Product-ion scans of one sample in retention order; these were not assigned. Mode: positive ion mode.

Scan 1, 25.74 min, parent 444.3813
177.128;8  205.200;8  223.229;9  224.225;19  300.241;7  318.391;17  345.379;22  371.386;10  386.299;8  388.364;47  389.415;26  408.850;18  409.482;11  415.325;11  426.444;100  427.281;49  429.194;12  435.788;39

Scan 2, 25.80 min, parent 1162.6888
243.175;6  257.217;4  333.344;5  355.177;5  382.433;4  593.335;8  607.520;6  827.784;8  877.658;29  878.468;5  1104.706;5  1116.317;6  1118.869;12  1124.808;5  1127.719;9  1144.159;8  1145.126;20  1145.915;100

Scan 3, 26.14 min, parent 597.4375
219.198;12  311.229;4  495.288;7  512.530;8  513.378;17  523.487;7  534.479;5  537.515;7  541.344;11  549.492;5  579.464;56  580.444;100

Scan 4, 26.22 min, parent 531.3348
404.145;4  419.267;100  471.227;6  473.357;15  475.227;63  489.304;4  495.455;4  512.586;6  513.432;39  514.302;8

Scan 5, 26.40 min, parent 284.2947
116.091;3  163.167;3  172.206;3  186.140;6  199.219;3  200.052;4  214.238;7  224.186;3  248.252;18  266.227;63  267.249;11  284.292;100

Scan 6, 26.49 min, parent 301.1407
135.152;11  147.165;8  171.109;6  173.029;7  175.139;12  177.225;6  191.137;10  217.266;37  231.217;36  239.277;20  240.287;23  243.228;13  244.134;7  245.252;41  259.055;8  273.278;9  283.248;100  284.260;45

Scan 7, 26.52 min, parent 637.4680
502.935;13  581.293;62  582.267;7  629.101;100

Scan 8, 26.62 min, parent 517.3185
149.109;4  387.321;4  391.322;5  404.345;5  405.300;8  429.414;5  433.420;6  457.389;14  459.431;13  461.368;41  471.447;10  473.523;5  475.431;5  481.493;8  489.422;5  498.787;5  499.468;100  500.461;17

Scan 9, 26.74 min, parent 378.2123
93.865;37  109.101;100  123.081;48  123.117;51  199.156;47  269.955;42  280.107;45  301.360;44  319.300;75  360.301;87

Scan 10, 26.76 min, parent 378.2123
99.066;11  113.093;12  124.092;8  224.263;15  234.296;10  236.299;9  248.205;15  250.248;13  252.308;16  262.160;14  308.355;8  318.225;9  321.325;8  322.358;12  342.359;16  350.340;8  360.403;100  361.337;50

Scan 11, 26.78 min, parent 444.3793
163.177;10  177.070;12  223.118;17  224.246;13  257.268;11  285.267;12  300.335;34  318.385;12  332.302;9  342.334;9  371.316;10  381.399;9  388.357;27  398.130;12  409.498;10  426.408;100  427.274;54  436.390;14

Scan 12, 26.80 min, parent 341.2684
95.120;4  117.091;12  175.201;5  229.086;14  239.212;7  249.295;8  267.328;47  271.308;6  281.261;27  285.290;16  296.357;12  299.233;34  313.299;7  322.701;5  323.355;100

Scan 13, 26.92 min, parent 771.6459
195.217;12  459.420;13  460.376;15  583.593;11  595.303;10  599.636;13  629.497;15  630.586;12  641.575;10  659.603;13  692.704;13  693.612;9  711.720;18  736.642;100  753.740;52  754.785;40  755.756;9  762.590;16

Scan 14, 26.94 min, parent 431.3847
109.120;6  123.098;7  131.022;7  149.168;6  163.147;12  173.135;40  191.062;12  198.125;6  209.152;15  226.240;12  228.177;29  244.165;100  311.324;25  312.295;23  375.178;13  386.389;7  413.298;42  414.345;9

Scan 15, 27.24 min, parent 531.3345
401.281;6  419.322;100  446.493;15  457.416;4  473.382;15  475.291;64  495.445;5  512.562;5  513.493;51  514.387;8

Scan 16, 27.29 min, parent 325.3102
95.085;17  97.101;13  109.101;24  111.117;12  121.101;9  123.117;23  125.096;6  125.133;5  129.091;6  135.117;9  137.133;11  139.112;6  149.133;11  151.148;8  163.148;9  289.289;10  307.300;13  325.308;100

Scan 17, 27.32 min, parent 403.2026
217.132;6  291.131;6  346.260;8  347.164;100  385.349;40

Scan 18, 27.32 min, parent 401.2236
149.060;1  311.295;13  312.298;3  345.162;14  370.368;1  383.330;1  401.224;100

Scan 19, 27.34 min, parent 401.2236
233.230;4  311.330;73  312.315;19  345.197;100  355.333;5  365.384;5  382.423;8  383.350;39  384.320;8

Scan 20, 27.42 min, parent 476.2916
291.148;9  419.291;7  420.272;14  441.297;7  457.453;8  458.510;22  459.348;100

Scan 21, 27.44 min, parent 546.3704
311.261;6  391.422;29  459.320;26  472.564;6  482.389;6  483.422;7  486.540;8  487.470;12  488.443;11  490.446;11  500.049;10  501.195;7  502.322;6  510.074;8  511.441;34  527.592;18  528.531;65  529.383;100

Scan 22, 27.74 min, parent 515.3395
403.204;22  441.255;42  459.266;100  497.319;6

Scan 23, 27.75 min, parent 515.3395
403.334;6  441.313;19  459.271;100  496.464;6  497.428;34  498.429;5

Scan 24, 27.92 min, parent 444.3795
206.188;5  223.197;23  224.144;18  307.289;5  311.326;35  318.237;9  325.348;9  356.200;9  370.377;7  371.325;14  381.394;7  384.428;6  388.324;24  399.316;6  409.366;13  416.461;5  426.433;100  427.313;71

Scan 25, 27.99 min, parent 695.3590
309.269;6  389.393;6  537.379;6  565.517;6  575.747;6  593.547;9  594.546;53  607.619;7  608.545;11  621.491;7  635.695;13  637.615;16  639.586;21  651.697;7  660.419;15  676.604;10  677.666;35  678.603;100

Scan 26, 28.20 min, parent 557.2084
183.136;11  339.953;11  501.277;4  538.489;6  539.999;100  548.827;7

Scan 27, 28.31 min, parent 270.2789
100.139;14  128.126;5  130.101;13  136.107;5  142.981;11  172.218;10  179.148;9  182.216;8  195.192;33  211.196;5  212.215;29  229.063;8  252.224;100  253.216;23

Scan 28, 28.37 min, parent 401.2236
149.080;5  233.245;6  275.204;5  289.179;5  311.289;23  327.280;4  345.193;100  346.255;6  355.427;5  365.378;4  382.441;9  383.361;35  384.330;7

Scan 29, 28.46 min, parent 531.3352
377.422;4  401.299;6  419.392;28  446.416;16  457.364;5  473.457;9  475.270;100  495.341;8  512.695;5  513.474;57  514.415;11

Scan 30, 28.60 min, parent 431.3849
149.143;9  163.142;14  173.110;29  193.199;14  209.127;15  226.234;8  227.208;21  228.202;55  244.213;87  312.383;14  319.177;8  343.230;13  361.131;7  373.327;9  375.225;49  385.410;10  413.464;100  414.426;11

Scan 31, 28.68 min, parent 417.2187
305.055;6  319.168;5  361.153;100  361.949;4  363.260;12  375.155;10  399.380;20  400.387;5

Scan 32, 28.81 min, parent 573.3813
255.228;6  286.358;11  443.254;7  457.383;10  460.406;7  461.474;19  473.372;12  485.476;6  499.394;7  515.431;25  517.427;14  529.402;7  538.445;8  554.663;20  555.496;100  556.472;21  563.916;35  564.549;35

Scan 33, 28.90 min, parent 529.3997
399.207;4  403.445;6  417.408;6  441.388;4  455.485;4  471.431;6  473.266;100  473.873;6  483.475;4  485.506;5  494.441;15  511.436;71  512.415;15  520.479;15  521.204;7

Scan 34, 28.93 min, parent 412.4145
352.333;5  355.255;4  356.338;18  394.477;32  395.332;100

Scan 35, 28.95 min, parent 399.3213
183.205;10  184.213;6  199.126;13  255.258;4  273.258;6  287.218;5  299.202;83  301.348;4  309.335;9  311.311;6  315.340;5  339.330;6  343.275;26  353.406;6  354.416;6  380.739;7  381.439;100  382.406;34

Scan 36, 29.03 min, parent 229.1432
143.012;10  145.113;13  149.156;5  155.132;13  169.200;70  173.114;20  181.236;19  183.154;33  201.228;17  211.189;100  212.216;58  223.143;8

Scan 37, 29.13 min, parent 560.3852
421.401;8  448.395;12  515.300;100  542.257;6  543.302;12

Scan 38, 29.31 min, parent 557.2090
183.164;15  340.089;10  371.328;4  501.388;10  538.492;11  540.017;100  548.956;6

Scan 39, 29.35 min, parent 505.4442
281.200;29  351.399;4  393.336;100  487.461;14  488.379;5  497.044;7

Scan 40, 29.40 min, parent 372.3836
111.136;8  123.141;5  144.031;9  158.207;5  246.253;6  260.261;8  288.230;4  296.358;54  309.295;7  311.389;10  315.230;8  316.256;17  326.288;8  337.295;13  338.420;5  354.383;100  355.262;57  356.111;7

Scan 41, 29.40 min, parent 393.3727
95.085;42  97.101;24  109.101;100  111.117;27  123.117;79  127.112;17  137.133;38  149.133;22  151.148;64  165.164;20  191.179;13  193.195;14  281.196;22  281.245;16  335.331;54  351.363;36  375.362;37  376.260;31

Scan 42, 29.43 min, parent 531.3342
307.110;4  363.166;29  418.226;7  419.198;100  446.362;5  475.257;28

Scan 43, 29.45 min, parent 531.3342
419.369;9  475.304;100  513.491;16

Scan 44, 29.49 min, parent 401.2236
191.222;4  233.128;6  289.105;5  300.348;5  311.318;10  345.161;100  346.243;5  355.354;5  365.329;18  383.357;58  384.340;11

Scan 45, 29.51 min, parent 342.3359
95.085;17  96.089;6  97.101;11  109.101;12  110.104;4  111.117;7  123.117;6  270.316;7  282.316;28  285.279;8  286.283;21  296.331;6  298.311;4  300.327;18  312.327;6  314.342;100  324.326;87

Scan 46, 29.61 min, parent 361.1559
115.156;6  122.990;6  151.067;8  191.174;5  192.249;4  233.232;4  235.158;9  249.107;4  259.287;5  263.181;9  277.280;9  305.090;100  306.024;6  307.159;8  315.285;4  319.180;13  325.335;4  343.357;36

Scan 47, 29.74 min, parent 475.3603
419.233;19  458.355;100

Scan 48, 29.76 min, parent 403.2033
149.194;4  291.288;5  329.143;14  346.323;7  347.169;100  384.382;18  385.337;48

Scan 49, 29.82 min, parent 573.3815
286.321;16  287.351;17  461.399;16  515.481;10  517.305;7  554.565;14  555.422;100  556.430;9  564.248;9

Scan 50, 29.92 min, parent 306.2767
137.116;16  162.172;8  176.184;4  179.226;25  180.145;24  195.199;4  204.131;4  206.185;4  221.088;7  222.237;5  243.239;8  246.176;13  250.255;30  250.994;10  270.191;6  288.251;100  289.233;11

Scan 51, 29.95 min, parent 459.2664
291.079;9  347.141;53  402.227;15  403.201;100  403.238;24  459.262;11

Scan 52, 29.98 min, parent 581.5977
227.186;58  228.208;7  255.270;4  284.293;13  298.295;100  370.999;5  507.236;4  525.209;12  563.480;9  564.579;7

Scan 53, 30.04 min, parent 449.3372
123.150;8  165.185;4  179.175;5  193.182;4  375.434;4  389.417;12  391.381;14  393.296;11  403.362;7  413.361;13  431.389;100  432.356;5

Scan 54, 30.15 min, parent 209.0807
149.018;100  163.214;4  167.033;49  190.223;5  191.078;96

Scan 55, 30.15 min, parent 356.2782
97.101;6  100.075;6  282.281;6  286.009;8  295.300;62  296.308;4  296.332;4  297.308;5  299.165;5  300.167;6  300.329;9  310.311;6  310.343;5  326.342;12  337.369;4  338.343;100

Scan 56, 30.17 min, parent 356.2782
282.256;5  295.323;16  310.319;7  338.387;100  339.334;8

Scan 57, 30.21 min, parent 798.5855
184.122;19  459.295;90  460.248;69  461.382;30  489.392;20  515.364;93  539.689;18  591.736;17  613.698;100  657.738;20  704.681;25  735.641;23  738.732;24  739.681;27  762.601;19  763.651;31  780.596;96  781.511;66

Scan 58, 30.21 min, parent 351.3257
95.085;20  97.101;17  109.101;34  111.117;14  113.060;22  123.117;37  137.096;11  137.133;19  149.133;9  151.148;16  155.107;24  165.164;15  183.138;8  275.273;10  293.284;13  309.315;14  333.315;16  351.323;100

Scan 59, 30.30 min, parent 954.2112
340.087;15  580.170;100  598.156;43  937.258;5

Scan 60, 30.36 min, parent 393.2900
71.103;13  109.122;17  113.069;24  123.096;14  149.003;52  150.016;42  151.047;44  167.067;13  168.014;11  263.176;10  279.147;14  280.195;39  281.171;69  335.318;52  337.284;11  357.365;18  375.358;100  376.277;88

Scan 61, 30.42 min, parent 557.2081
183.184;19  337.389;4  340.031;18  371.318;5  427.334;4  497.542;4  499.440;5  500.381;8  501.306;14  511.206;4  538.558;13  539.572;62  540.310;100  548.851;11

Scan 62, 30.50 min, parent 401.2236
289.099;1  345.162;24  365.321;1  383.331;2  401.224;100

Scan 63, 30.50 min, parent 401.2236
345.210;100  346.301;4  365.408;12  383.391;24

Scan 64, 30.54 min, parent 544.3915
299.273;9  390.460;13  431.412;14  432.329;10  439.336;8  457.220;69  458.187;5  472.413;6  481.479;7  484.545;6  486.390;7  487.448;23  488.364;100  508.554;12  509.350;12  525.471;9  526.495;65  527.493;36

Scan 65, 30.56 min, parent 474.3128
325.303;8  362.181;11  418.222;100  457.353;32

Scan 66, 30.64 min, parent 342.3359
97.135;5  109.077;4  285.287;4  286.256;18  296.368;5  314.368;49  324.357;100  325.398;10

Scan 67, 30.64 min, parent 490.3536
233.153;4  234.156;7  252.169;6  283.263;5  309.279;5  321.125;8  322.128;17  377.188;36  378.191;100  433.247;5  434.254;34

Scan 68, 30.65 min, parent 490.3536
329.169;5  378.189;7  433.388;15  434.305;67  455.415;6  472.334;18  473.362;100

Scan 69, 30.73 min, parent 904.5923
341.324;10  635.543;6  843.732;5  886.245;4  887.252;12  887.890;100

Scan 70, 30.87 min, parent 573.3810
286.349;11  461.462;12  475.374;4  515.540;7  517.346;7  555.406;100

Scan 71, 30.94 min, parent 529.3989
211.052;10  267.114;21  361.156;8  417.219;100  473.282;95

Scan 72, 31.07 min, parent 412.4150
298.373;7  301.146;23  355.330;6  356.278;41  357.266;6  367.314;6  394.425;100  395.348;87

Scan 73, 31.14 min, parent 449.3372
109.105;6  123.145;8  151.143;6  375.231;5  389.383;12  391.422;11  393.299;12  403.427;5  413.476;12  430.436;4  431.368;100  432.228;6

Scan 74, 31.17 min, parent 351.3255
95.085;48  97.101;28  109.101;67  111.117;28  113.060;42  123.117;72  137.133;71  141.091;28  151.148;40  155.107;29  165.127;24  165.164;27  179.143;18  179.179;24  183.138;58  207.175;18  333.315;42  351.323;100

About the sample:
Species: Homo sapiens
Acquired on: LTQ Orbitrap Velos
Study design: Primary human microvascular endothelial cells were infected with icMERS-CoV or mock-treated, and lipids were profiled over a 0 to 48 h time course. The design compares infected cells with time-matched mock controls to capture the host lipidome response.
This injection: treatment: mock infection; time: 24 h; material: primary human microvascular endothelial cells; extract: MPLEx chloroform phase (lipids); method: lipidomics, positive mode, HSS T3 column, LTQ Orbitrap Velos
Title: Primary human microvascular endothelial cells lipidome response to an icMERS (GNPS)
